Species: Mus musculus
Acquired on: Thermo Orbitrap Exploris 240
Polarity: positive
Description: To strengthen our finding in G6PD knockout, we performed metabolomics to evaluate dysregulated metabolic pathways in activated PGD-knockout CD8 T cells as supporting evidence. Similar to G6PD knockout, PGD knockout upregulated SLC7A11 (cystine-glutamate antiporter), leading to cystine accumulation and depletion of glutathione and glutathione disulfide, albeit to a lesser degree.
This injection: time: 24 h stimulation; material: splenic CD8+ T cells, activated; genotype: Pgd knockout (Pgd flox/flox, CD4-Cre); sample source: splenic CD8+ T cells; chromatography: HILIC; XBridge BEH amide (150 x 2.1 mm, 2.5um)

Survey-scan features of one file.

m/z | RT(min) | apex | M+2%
311.181 | 8.34 | 7.4e4 | -
159.091 | 8.34 | 3.6e4 | -
120.083 | 8.36 | 1.5e5 | -
243.053 | 8.36 | 8.6e4 | -
321.038 | 8.36 | 3.7e4 | 32
227.079 | 8.38 | 1.5e5 | -
146.060 | 8.38 | 4.0e4 | -
131.049 | 8.40 | 2.4e5 | -
149.060 | 8.40 | 2.4e5 | -
249.061 | 8.40 | 1.8e5 | -
436.122 | 8.40 | 4.3e4 | -
267.155 | 8.40 | 4.1e4 | -
282.027 | 8.41 | 2.6e5 | 32
287.021 | 8.41 | 1.7e5 | 40
175.985 | 8.41 | 7.0e4 | -
284.207 | 8.41 | 5.4e4 | -
167.083 | 8.41 | 3.5e4 | -
210.050 | 8.43 | 3.9e5 | -
163.968 | 8.43 | 2.0e5 | -
226.024 | 8.43 | 5.0e4 | -
166.082 | 8.45 | 7.5e4 | -
397.111 | 8.45 | 7.2e4 | -
250.042 | 8.45 | 7.1e4 | -
208.990 | 8.49 | 3.8e4 | -
204.995 | 8.51 | 1.2e5 | -
316.014 | 8.51 | 3.7e4 | -
140.002 | 8.53 | 3.7e5 | -
199.001 | 8.53 | 2.7e5 | -
128.953 | 8.53 | 1.2e5 | -
158.117 | 8.53 | 6.0e4 | -
206.992 | 8.53 | 5.7e4 | -
181.028 | 8.55 | 1.7e5 | -
220.069 | 8.57 | 8.1e4 | -
210.050 | 8.60 | 3.3e5 | -
168.063 | 8.60 | 6.7e4 | -
209.092 | 8.60 | 5.4e4 | -
253.176 | 8.66 | 3.9e5 | -
358.095 | 8.66 | 5.5e4 | -
176.066 | 8.68 | 3.0e5 | -
363.126 | 8.68 | 7.4e4 | -
709.197 | 8.70 | 1.6e5 | -
200.023 | 8.70 | 1.4e5 | -
269.966 | 8.70 | 8.0e4 | -
184.045 | 8.70 | 5.3e4 | -
267.968 | 8.72 | 9.3e4 | -
192.024 | 8.72 | 6.8e4 | -
254.179 | 8.72 | 3.7e4 | -
329.142 | 8.74 | 1.2e5 | -
216.058 | 8.74 | 7.9e4 | -
230.070 | 8.74 | 4.9e4 | -
181.979 | 8.74 | 3.5e4 | -
176.066 | 8.75 | 4.2e5 | -
285.178 | 8.75 | 1.6e5 | -
158.012 | 8.75 | 8.2e4 | -
250.941 | 8.75 | 4.5e4 | -
745.268 | 8.75 | 4.4e4 | -
254.036 | 8.75 | 3.4e4 | -
319.163 | 8.75 | 3.4e4 | -
154.084 | 8.77 | 2.3e5 | -
266.075 | 8.77 | 7.3e4 | -
170.058 | 8.77 | 6.0e4 | -
142.035 | 8.77 | 5.2e4 | -
255.035 | 8.79 | 1.7e5 | -
302.146 | 8.79 | 1.3e5 | -
327.090 | 8.79 | 6.6e4 | -
305.108 | 8.79 | 5.4e4 | -
174.014 | 8.81 | 5.2e5 | -
171.076 | 8.81 | 4.8e4 | -
152.032 | 8.83 | 5.5e5 | -
253.037 | 8.83 | 4.0e5 | -
248.043 | 8.83 | 3.9e5 | 40
132.098 | 8.83 | 1.5e5 | -
244.093 | 8.83 | 1.2e5 | -
235.050 | 8.83 | 6.1e4 | -
133.099 | 8.84 | 7.1e4 | -
411.104 | 8.86 | 4.5e4 | -
178.122 | 8.87 | 4.8e4 | -
339.127 | 8.87 | 3.7e4 | -
261.144 | 8.89 | 4.2e5 | -
539.159 | 8.89 | 1.1e5 | -
227.659 | 8.89 | 7.4e4 | -
130.050 | 8.91 | 5.9e5 | -
174.014 | 8.91 | 5.9e5 | -
410.117 | 8.91 | 3.4e5 | -
813.219 | 8.91 | 3.0e5 | 14
259.092 | 8.91 | 2.5e5 | -
132.098 | 8.91 | 2.4e5 | 16
432.099 | 8.91 | 1.6e5 | -
146.081 | 8.91 | 1.0e5 | -
168.006 | 8.91 | 9.8e4 | -
297.048 | 8.91 | 9.6e4 | -
188.103 | 8.91 | 6.1e4 | -
180.077 | 8.91 | 4.9e4 | -
792.289 | 8.91 | 4.8e4 | -
326.217 | 8.91 | 4.3e4 | -
187.071 | 8.91 | 3.4e4 | -
245.124 | 8.92 | 1.2e5 | -
455.084 | 8.92 | 3.4e4 | -
669.205 | 8.94 | 1.5e5 | -
561.141 | 8.94 | 9.4e4 | -
